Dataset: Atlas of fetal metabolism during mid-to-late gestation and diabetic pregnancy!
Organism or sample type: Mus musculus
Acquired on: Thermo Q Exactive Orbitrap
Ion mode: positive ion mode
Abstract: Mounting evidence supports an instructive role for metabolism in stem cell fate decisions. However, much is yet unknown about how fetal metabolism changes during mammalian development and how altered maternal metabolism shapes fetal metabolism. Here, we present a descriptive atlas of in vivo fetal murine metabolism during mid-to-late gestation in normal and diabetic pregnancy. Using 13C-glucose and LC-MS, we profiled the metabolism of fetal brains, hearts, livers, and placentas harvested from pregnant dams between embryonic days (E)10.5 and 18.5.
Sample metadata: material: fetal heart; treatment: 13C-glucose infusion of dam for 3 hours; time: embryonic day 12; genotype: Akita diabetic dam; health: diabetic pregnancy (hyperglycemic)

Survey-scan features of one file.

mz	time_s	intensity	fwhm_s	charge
340.9146	1322	1.5e4	185	-
120.0236	1322	1.5e4	190	-
260.9968	1322	1.5e4	155	-
145.0185	1322	1.4e4	249	-
294.0552	1322	1.4e4	172	-
173.1282	1322	1.4e4	237	-
165.0671	1322	1.2e4	183	-
214.9388	1322	1.2e4	149	-
260.9112	1322	1.2e4	152	-
362.8967	1322	1.2e4	166	-
274.9433	1322	1.1e4	165	-
219.9707	1322	1.1e4	148	-
223.0500	1322	1.1e4	121	-
162.0450	1322	1.1e4	221	-
262.9378	1322	1.1e4	159	-
245.0194	1322	1.0e4	156	-
340.0282	1322	9.3e3	155	-
304.9861	1322	8.9e3	149	-
300.9224	1322	8.8e3	149	-
332.0526	1322	8.6e3	151	-
321.9116	1322	8.6e3	162	-
282.9243	1322	8.5e3	135	-
148.0964	1322	8.5e3	255	-
263.9599	1322	8.4e3	149	-
128.0705	1322	8.0e3	211	-
281.9446	1322	7.9e3	156	-
239.9316	1322	7.6e3	152	-
169.0856	1322	6.7e3	207	-
380.0200	1322	6.6e3	44	-
161.9984	1322	6.4e3	148	-
372.0322	1322	6.2e3	121	-
384.9043	1322	5.9e3	131	-
352.0457	1322	5.9e3	103	-
103.0868	1322	5.8e3	100	-
155.9899	1322	5.5e3	131	-
191.0272	1322	5.2e3	24	-
156.9903	1322	5.2e3	21	-
161.0498	1322	4.9e3	52	-
392.2861	1322	4.6e3	41	-
139.9819	1322	4.6e3	28	-
124.0967	1325	2.7e4	841	-
212.0525	1325	2.3e4	31	-
212.1112	1325	1.4e4	58	-
215.1019	1325	9.6e3	241	-
200.9504	1325	8.9e3	156	-
174.0131	1325	8.7e3	149	-
175.9896	1325	7.1e3	142	-
182.0286	1325	6.5e3	155	-
174.9467	1325	6.3e3	145	-
143.0700	1325	6.2e3	203	-
143.0482	1325	5.9e3	162	-
277.9567	1325	5.1e3	97	-
187.1326	1325	4.1e3	31	-
121.0188	1329	1.8e4	217	-
212.1387	1329	1.7e4	48	-
203.0060	1329	8.9e3	159	-
212.0462	1329	6.2e3	38	-
270.1804	1329	4.6e3	58	-
596.2889	1332	4.3e3	20	-
95.0399	1336	1.1e4	152	-
271.0896	1336	9.9e3	172	-
225.1224	1336	5.9e3	173	-
94.0655	1336	5.1e3	34	-
111.1170	1336	4.3e3	17	-
212.0132	1339	4.5e4	28	-
247.9822	1339	1.4e4	155	-
196.9665	1339	1.2e4	162	-
174.0758	1339	5.0e3	58	-
276.0533	1339	4.2e3	31	-
212.1750	1342	4.2e4	24	-
203.9933	1342	8.1e3	152	-
325.9595	1342	5.7e3	121	-
108.0809	1342	5.5e3	55	-
274.9056	1342	4.2e3	21	-
166.0458	1346	5.9e4	224	1
141.0506	1346	3.6e4	183	-
166.0641	1346	1.8e4	193	-
100.0396	1346	3.8e3	17	-
212.1785	1349	4.6e4	13	-
254.0628	1349	9.3e3	155	-
337.9392	1349	6.6e3	103	-
304.9540	1349	5.6e3	31	-
118.0500	1349	5.3e3	186	-
80.0499	1349	4.6e3	76	-
84.0448	1349	3.7e3	31	-
195.9768	1352	2.4e4	127	-
159.0073	1352	6.3e3	169	-
298.9207	1352	4.5e3	17	-
197.0084	1356	1.4e4	148	-
239.9634	1356	1.3e4	148	-
304.9358	1356	1.1e4	148	-
88.0582	1356	6.9e3	207	-
212.9852	1356	6.0e3	121	-
284.9872	1356	4.9e3	89	-
202.9213	1359	6.3e4	162	-
162.9287	1359	4.4e4	169	-
122.0062	1359	3.9e4	169	-
203.9553	1359	3.8e4	166	-
120.9722	1359	3.7e4	166	-
290.0337	1359	3.4e4	162	-
